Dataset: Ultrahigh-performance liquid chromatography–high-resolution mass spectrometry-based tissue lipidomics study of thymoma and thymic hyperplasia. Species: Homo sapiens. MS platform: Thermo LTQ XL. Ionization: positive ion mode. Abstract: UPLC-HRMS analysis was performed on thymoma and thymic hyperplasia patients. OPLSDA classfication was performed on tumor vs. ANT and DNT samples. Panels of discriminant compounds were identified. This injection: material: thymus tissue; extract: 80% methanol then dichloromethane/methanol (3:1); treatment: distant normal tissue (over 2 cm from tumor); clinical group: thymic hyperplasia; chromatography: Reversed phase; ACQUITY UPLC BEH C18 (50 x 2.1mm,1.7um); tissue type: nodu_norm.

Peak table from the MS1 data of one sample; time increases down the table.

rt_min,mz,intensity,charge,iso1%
1.12,551.586,9.1e3,-,-
1.14,565.403,7.3e4,-,-
1.14,326.306,1.4e4,-,-
1.14,584.421,1.2e4,1,57
1.14,462.393,1.2e4,-,-
1.14,833.062,9.0e3,-,-
1.14,372.347,8.2e3,-,-
1.14,621.486,7.9e3,-,-
1.15,356.389,1.8e4,-,-
1.15,382.331,1.7e4,-,-
1.15,282.254,1.3e4,-,-
1.15,336.301,1.1e4,-,-
1.15,330.246,1.1e4,-,-
1.15,639.561,9.8e3,-,-
1.15,470.374,9.6e3,-,-
1.15,370.331,8.4e3,-,-
1.17,282.275,7.1e4,1,22
1.17,551.425,4.2e4,1,30
1.17,567.418,3.0e4,-,-
1.17,563.587,2.6e4,1,34
1.17,563.505,2.0e4,1,39
1.17,408.368,1.8e4,-,-
1.17,134.045,1.8e4,-,-
1.17,937.754,1.3e4,1,79
1.17,564.517,9.4e3,-,-
1.17,1096.794,9.3e3,-,-
1.17,1052.765,9.3e3,-,-
1.18,320.235,5.8e4,1,18
1.18,928.773,3.4e4,1,69
1.18,258.280,3.1e4,-,-
1.18,198.245,2.7e4,-,-
1.18,679.519,2.1e4,1,39
1.18,651.524,1.9e4,1,43
1.18,200.122,1.9e4,-,-
1.18,283.289,1.6e4,-,-
1.18,384.337,1.2e4,-,-
1.18,398.435,1.1e4,-,-
1.18,584.424,8.9e3,-,-
1.18,247.233,8.8e3,-,-
1.18,964.711,8.8e3,-,-
1.18,968.167,7.8e3,2,80
1.18,774.195,7.7e3,-,-
1.18,564.500,7.4e3,-,-
1.20,647.503,8.2e4,1,30
1.20,723.160,5.4e4,2,94
1.20,549.409,4.7e4,1,32
1.20,631.525,3.9e4,1,36
1.20,564.533,3.2e4,-,-
1.20,912.796,3.1e4,1,58
1.20,582.524,3.0e4,2,79
1.20,918.745,2.7e4,1,51
1.20,813.498,1.9e4,-,-
1.20,575.036,1.8e4,-,-
1.20,366.300,1.7e4,-,-
1.20,637.473,1.6e4,1,28
1.20,140.890,1.4e4,-,-
1.20,532.227,1.3e4,-,-
1.20,574.534,1.2e4,1,45
1.20,707.623,1.0e4,-,-
1.20,800.473,1.0e4,-,-
1.20,350.254,9.4e3,-,-
1.20,352.393,9.0e3,-,-
1.20,989.678,8.6e3,2,81
1.20,356.316,7.9e3,-,-
1.22,864.297,6.7e4,2,55
1.22,327.337,3.5e4,1,26
1.22,863.795,3.4e4,-,-
1.22,715.170,1.9e4,2,107
1.22,785.504,1.6e4,1,29
1.22,682.519,1.6e4,1,33
1.22,665.618,1.3e4,1,50
1.22,855.805,1.3e4,2,120
1.22,270.280,1.2e4,-,-
1.22,429.387,1.1e4,-,-
1.22,1008.740,1.0e4,-,-
1.22,902.770,1.0e4,1,70
1.22,116.082,8.3e3,-,-
1.23,408.308,3.0e4,1,20
1.23,913.754,2.8e4,-,-
1.23,282.298,2.2e4,-,-
1.23,563.604,2.0e4,-,-
1.23,282.261,1.7e4,-,-
1.23,563.497,1.7e4,-,-
1.23,190.106,1.4e4,-,-
1.23,439.425,1.1e4,-,-
1.23,767.686,1.1e4,-,-
1.23,693.571,9.7e3,-,-
1.23,920.686,9.2e3,-,-
1.23,398.363,9.1e3,-,-
1.23,667.600,8.9e3,-,-
1.23,424.282,7.9e3,-,-
1.25,244.191,6.7e4,1,9
1.25,282.291,2.9e4,-,-
1.25,727.601,2.6e4,1,42
1.25,412.378,2.4e4,1,24
1.25,433.284,2.3e4,1,42
1.25,625.533,2.3e4,1,34
1.25,282.265,2.2e4,-,-
1.25,563.512,2.2e4,-,-
1.25,288.287,1.5e4,-,-
